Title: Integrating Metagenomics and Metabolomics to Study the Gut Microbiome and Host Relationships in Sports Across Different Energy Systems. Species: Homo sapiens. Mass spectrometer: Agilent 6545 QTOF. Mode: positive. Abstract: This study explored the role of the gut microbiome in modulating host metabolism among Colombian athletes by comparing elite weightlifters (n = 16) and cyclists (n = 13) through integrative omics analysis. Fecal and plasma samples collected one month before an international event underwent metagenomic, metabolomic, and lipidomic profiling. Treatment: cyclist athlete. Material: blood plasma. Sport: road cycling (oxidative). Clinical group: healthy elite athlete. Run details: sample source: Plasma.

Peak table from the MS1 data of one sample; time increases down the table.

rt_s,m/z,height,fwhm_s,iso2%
710,221.118,1.6e3,4,-
710,258.243,1.3e3,12,-
711,592.339,4.2e3,6,-
711,271.320,1.3e3,44,-
712,135.044,7.9e3,10,-
712,528.411,2.7e3,8,-
712,484.385,2.7e3,10,-
712,161.096,2.0e3,6,-
712,105.935,1.8e3,12,-
712,59.930,1.5e3,18,-
712,482.362,1.3e3,4,-
713,440.359,2.2e3,5,-
713,335.280,1.7e3,5,-
713,333.146,1.5e3,6,-
714,581.310,7.6e3,6,-
714,379.306,2.1e3,5,-
714,87.924,1.7e3,11,-
714,644.458,1.5e3,21,-
714,396.334,1.2e3,8,-
715,372.348,4.1e3,4,-
715,279.232,1.9e3,8,-
716,540.366,7.0e3,5,-
716,93.956,1.8e3,10,-
716,149.060,1.4e3,14,-
717,428.373,6.8e3,4,-
717,219.173,3.6e3,7,-
717,447.347,2.2e3,9,-
717,904.479,1.5e3,15,-
717,346.009,1.5e3,9,-
718,502.290,7.5e3,5,-
718,536.229,2.9e3,5,-
718,308.295,2.1e3,5,-
718,207.175,1.9e3,5,-
718,836.613,1.4e3,7,-
719,804.552,8.6e3,19,-
719,462.297,3.8e3,5,-
719,1001.657,3.7e3,4,-
719,532.338,2.2e3,4,-
719,830.567,1.9e3,6,-
719,785.647,1.9e3,24,-
719,579.226,1.8e3,5,-
719,787.650,1.6e3,22,-
719,809.643,1.6e3,27,-
719,772.585,1.3e3,28,-
719,419.256,1.3e3,5,-
720,780.553,6.3e3,6,-
720,611.244,3.9e3,5,-
720,660.307,3.2e3,4,-
720,645.266,2.2e3,12,-
720,679.231,2.1e3,13,-
720,227.201,1.4e3,24,-
721,613.243,2.0e3,5,-
721,600.432,1.6e3,19,-
722,572.371,8.2e3,4,-
722,590.331,4.2e3,6,47
722,1093.721,2.3e3,4,-
722,618.280,2.3e3,7,-
722,959.646,2.1e3,4,-
722,1027.667,2.0e3,6,-
722,564.353,1.8e3,11,-
722,604.272,1.8e3,9,-
722,940.095,1.5e3,4,-
722,809.354,1.5e3,5,-
722,838.964,1.4e3,5,-
722,265.253,1.3e3,18,-
723,564.325,8.2e3,8,28
723,809.489,7.9e3,5,-
723,548.812,7.8e3,5,-
723,541.328,6.3e3,5,-
723,1017.691,5.7e3,5,-
723,533.340,5.2e3,4,-
723,578.276,5.2e3,7,-
723,1087.670,5.1e3,6,41
723,258.110,5.0e3,6,-
723,867.359,4.7e3,7,-
723,794.015,4.6e3,5,-
723,534.337,4.4e3,5,-
723,576.275,3.7e3,6,-
723,802.002,3.5e3,4,-
723,624.282,3.4e3,7,41
723,606.308,3.3e3,7,-
723,579.274,3.2e3,7,-
723,580.273,3.1e3,9,-
723,1025.691,2.8e3,4,-
723,617.278,2.8e3,8,-
723,240.100,2.2e3,7,-
723,593.277,2.1e3,6,-
723,1050.666,2.0e3,4,-
723,314.029,1.8e3,6,-
723,166.063,1.8e3,5,-
723,619.278,1.6e3,8,-
723,1042.681,1.5e3,4,-
723,561.359,1.2e3,8,-
724,125.000,5.7e3,6,-
724,639.436,4.0e3,5,-
724,596.371,3.3e3,4,-
724,1034.689,2.8e3,4,-
724,820.478,2.6e3,4,-
724,805.009,2.4e3,5,-
724,559.802,1.6e3,9,-
724,889.339,1.3e3,9,-
724,1095.624,1.3e3,4,-
725,485.265,5.3e3,8,-
725,428.374,1.9e3,10,-
725,612.247,1.6e3,12,-
725,811.667,1.4e3,28,-
725,646.264,1.3e3,12,-
725,925.117,1.3e3,7,-
726,502.328,8.0e3,5,-
726,163.075,5.5e3,12,-
726,1025.654,4.0e3,4,-
726,689.261,3.3e3,7,-
726,518.302,2.9e3,5,-
726,632.312,2.5e3,11,-
726,796.523,2.4e3,17,-
726,605.277,2.2e3,10,-
726,831.333,1.8e3,4,-
726,298.365,1.5e3,10,-
726,468.309,1.5e3,8,-
726,614.250,1.4e3,10,-
726,502.373,1.4e3,5,-
726,642.300,1.3e3,10,-
727,644.264,4.0e3,11,-
727,417.337,3.5e3,4,-
727,627.261,2.3e3,5,-
727,476.373,2.2e3,4,-
727,277.181,2.1e3,5,-
727,669.202,1.4e3,12,-
727,556.406,1.4e3,15,-
731,530.324,7.2e3,5,-
731,421.233,3.9e3,6,-
731,365.136,2.1e3,12,-
732,299.162,6.5e3,4,-
732,445.296,5.6e3,4,-
732,105.033,4.1e3,11,-
732,271.205,1.4e3,4,-
732,68.983,1.3e3,15,-
734,292.227,1.6e3,5,-
734,394.330,1.3e3,4,-
734,354.337,1.2e3,4,-
735,594.354,4.4e3,4,-
735,511.401,3.6e3,9,-
735,511.421,2.0e3,10,-
735,416.373,1.7e3,11,-
736,548.313,2.3e3,4,-
736,609.273,1.8e3,3,-
736,346.009,1.8e3,66,-
736,632.264,1.5e3,9,-
737,93.956,1.9e3,19,-
737,539.247,1.3e3,8,-
738,452.374,4.2e3,4,-
738,415.360,1.3e3,5,-
739,358.369,4.1e3,5,-
739,458.348,2.6e3,3,-
739,85.942,2.4e3,24,-
739,414.358,2.2e3,4,-
740,271.264,2.7e3,40,-
740,385.380,2.2e3,5,-
740,762.554,1.5e3,10,-
740,324.327,1.3e3,12,-
741,309.327,5.7e3,5,-
741,468.310,3.8e3,4,-
741,395.277,1.8e3,6,-
741,355.284,1.2e3,13,-
742,369.385,4.5e3,8,-
742,327.417,2.7e3,5,-
742,129.056,2.5e3,4,-
742,440.411,1.8e3,6,-
742,566.403,1.3e3,5,-
743,101.060,5.5e3,6,-
743,111.044,5.0e3,5,-
743,281.173,3.9e3,4,-
743,544.388,2.9e3,5,-
743,83.049,2.8e3,8,-
743,324.363,2.6e3,7,-
744,464.314,5.0e3,5,-
744,522.877,2.4e3,5,-
745,530.359,3.6e3,5,-
745,95.086,1.3e3,18,-
746,548.313,4.8e3,4,-
746,500.362,4.1e3,5,-
746,632.263,3.1e3,4,-
746,492.348,3.1e3,5,-
746,491.848,2.4e3,4,-
746,609.276,2.1e3,5,-
746,648.307,1.9e3,7,-
746,599.246,1.9e3,4,-
746,552.328,1.8e3,5,-
746,612.280,1.6e3,5,-
746,610.283,1.5e3,4,-
746,796.584,1.3e3,17,-
747,223.064,7.6e3,4,-
747,570.353,6.4e3,5,-
747,259.112,3.8e3,5,-
747,281.051,3.5e3,4,-
747,371.101,3.2e3,4,-
747,207.033,2.1e3,10,-
748,478.348,5.2e3,5,-
748,469.836,3.4e3,6,-
748,572.451,1.6e3,5,-
749,447.310,2.2e3,4,-
750,456.334,4.1e3,6,-
750,447.822,3.3e3,6,-
750,894.637,1.9e3,6,-
750,177.113,1.6e3,9,-
750,123.117,1.6e3,63,-
750,62.929,1.3e3,11,-
752,425.808,4.4e3,4,-
752,319.285,4.1e3,10,-
752,273.185,4.0e3,5,-
752,850.611,3.5e3,6,-
752,548.334,2.8e3,4,-
752,459.179,2.5e3,7,-
752,421.224,2.3e3,7,-
752,149.059,1.9e3,7,-
752,568.428,1.8e3,41,-
752,434.323,1.3e3,6,-
752,395.281,1.3e3,6,-
753,355.071,4.1e3,4,-
753,225.043,3.8e3,5,-
753,371.102,3.4e3,5,-
753,341.267,3.0e3,6,-
753,297.083,2.7e3,5,-
753,443.206,2.7e3,7,-
753,224.064,2.2e3,6,-
753,411.094,2.1e3,7,-
753,403.796,1.4e3,5,-
753,452.314,1.3e3,5,-
754,324.363,4.1e3,7,-
754,281.051,4.0e3,5,-
754,298.365,1.4e3,15,-
755,327.198,1.6e3,10,-
755,465.174,1.5e3,19,-
756,352.340,1.5e3,13,-
757,399.178,2.4e3,7,-
757,68.998,2.2e3,6,-
757,157.013,2.1e3,4,-
757,150.112,1.2e3,39,-
758,811.668,8.2e3,5,-
758,121.040,7.8e3,6,-
758,598.388,7.6e3,3,-
758,772.587,6.4e3,5,-
758,689.561,5.7e3,5,-
758,139.003,5.2e3,7,-
758,729.592,5.2e3,5,-
758,731.607,4.8e3,5,-
758,732.607,4.5e3,5,-
758,718.576,4.4e3,8,-
758,788.665,3.3e3,7,-
758,291.069,3.2e3,4,-
758,687.545,3.0e3,5,-
758,706.540,3.0e3,5,-
758,797.589,2.6e3,7,-
758,774.600,2.2e3,7,-
758,150.041,2.0e3,7,-
758,150.051,1.7e3,5,-
758,717.588,1.6e3,4,-
758,125.000,1.5e3,4,-
758,184.088,1.3e3,8,-
759,792.591,7.8e3,6,-
759,757.622,7.3e3,5,-
759,191.144,6.5e3,5,-
759,306.092,6.0e3,5,-
759,813.682,5.4e3,5,-
759,506.361,4.6e3,5,-
759,746.570,4.2e3,5,-
759,719.572,4.2e3,6,-
759,701.560,3.7e3,5,-
759,161.096,3.3e3,6,-
759,715.575,3.2e3,4,-
759,520.339,2.8e3,9,-
759,791.578,2.7e3,6,-
759,361.367,2.2e3,6,-
759,165.092,2.1e3,5,-
759,675.542,2.1e3,6,-
759,480.342,1.8e3,4,-
759,799.670,1.7e3,5,-
759,819.607,1.5e3,7,-
759,122.054,1.5e3,30,-
759,781.601,1.3e3,21,-
759,725.560,1.2e3,7,-
760,568.387,1.4e3,6,-
760,781.589,1.3e3,12,-
761,355.285,3.6e3,5,-
761,301.217,3.0e3,5,-
761,479.334,1.5e3,36,-
761,165.055,1.3e3,24,-
762,540.427,2.6e3,7,-
762,546.375,2.2e3,8,-
762,613.452,1.7e3,8,-
762,209.154,1.6e3,9,-
762,372.348,1.5e3,6,-
763,585.375,1.3e3,37,-
764,302.020,3.1e3,42,-
764,569.429,2.7e3,5,-
764,614.452,1.2e3,6,-
765,524.861,1.5e3,12,-
765,416.367,1.4e3,16,-
766,502.349,3.5e3,9,-
766,525.399,3.2e3,5,-
766,135.117,1.6e3,32,-
766,525.373,1.5e3,12,-
766,228.232,1.4e3,10,-
767,385.293,5.8e3,6,-
767,363.311,5.3e3,6,-
767,481.375,4.8e3,6,-
767,487.232,4.3e3,6,-
767,465.250,4.0e3,6,-
767,503.205,3.8e3,6,-
767,380.338,2.8e3,7,-
767,471.823,2.2e3,12,-
767,89.940,1.2e3,21,-
768,480.336,5.2e3,7,-
768,135.081,2.1e3,12,-
768,493.835,1.2e3,9,-
769,536.372,7.3e3,10,11
769,437.348,5.5e3,8,-
769,161.096,2.8e3,6,-
769,133.101,1.8e3,6,-
769,942.636,1.8e3,7,-
769,140.068,1.5e3,11,-
769,79.938,1.3e3,18,-
770,311.296,4.7e3,4,-
770,305.269,4.6e3,5,-
770,395.277,4.6e3,4,-
770,449.809,3.6e3,7,-
770,355.284,2.3e3,4,-
770,247.206,2.0e3,9,-
770,233.190,1.5e3,8,-
770,151.097,1.3e3,7,-
771,410.349,8.6e3,6,-
771,393.322,8.6e3,6,-
771,898.610,3.7e3,8,-
771,496.376,3.6e3,6,-
771,458.322,2.9e3,8,-
771,119.086,2.6e3,9,-
771,141.114,1.7e3,37,-
771,366.322,1.5e3,4,-
771,227.201,1.3e3,11,-
772,195.122,2.1e3,10,-
772,105.070,2.0e3,38,-
772,881.485,1.4e3,40,-
772,71.086,1.2e3,13,-
773,57.070,1.7e3,33,-
773,158.154,1.6e3,25,-
773,447.349,1.5e3,17,-
773,436.309,1.3e3,7,-
773,419.315,1.2e3,10,-
774,494.361,3.8e3,5,-
774,883.497,1.5e3,19,-
774,427.391,1.3e3,5,-
775,613.262,2.7e3,4,-
776,646.280,6.9e3,6,21
776,98.984,6.2e3,10,-
776,506.361,6.1e3,5,-
776,104.107,5.9e3,5,-
776,623.292,5.1e3,5,-
776,487.282,3.3e3,4,-
776,869.374,2.6e3,5,-
776,606.287,2.6e3,6,-
776,240.100,2.5e3,4,-
776,566.341,2.2e3,6,-
776,607.291,2.0e3,5,-
776,616.268,2.0e3,4,-
776,592.347,1.5e3,4,-
776,619.293,1.4e3,4,-
776,552.332,1.3e3,4,-
776,166.063,1.3e3,4,-
776,185.117,1.2e3,10,-
776,626.297,4.0e3,5,60
776,746.569,1.9e3,18,-
776,574.385,1.8e3,6,-
776,662.252,1.8e3,6,-
776,368.425,1.6e3,7,-
776,551.395,1.5e3,14,-
776,608.325,1.4e3,4,-
777,429.320,5.4e3,7,-
777,424.363,4.9e3,7,-
777,407.337,2.6e3,8,-
777,405.337,1.7e3,4,-
777,547.232,1.6e3,10,-
778,531.257,2.5e3,8,-
778,395.241,2.5e3,5,-
778,167.994,2.0e3,6,-
778,705.479,1.5e3,8,-
778,387.328,1.4e3,5,-
778,263.237,1.3e3,14,-
779,132.102,1.4e3,49,-
779,536.166,1.4e3,45,-
779,778.537,1.3e3,18,-
780,478.330,3.1e3,42,-
780,177.113,1.6e3,28,-
780,222.113,1.5e3,42,-
780,920.453,1.4e3,30,-
780,886.500,1.4e3,42,-
781,661.453,2.6e3,6,-
781,882.493,2.2e3,32,-
781,416.365,1.5e3,11,-
782,454.386,4.6e3,6,-
782,163.112,3.4e3,5,-
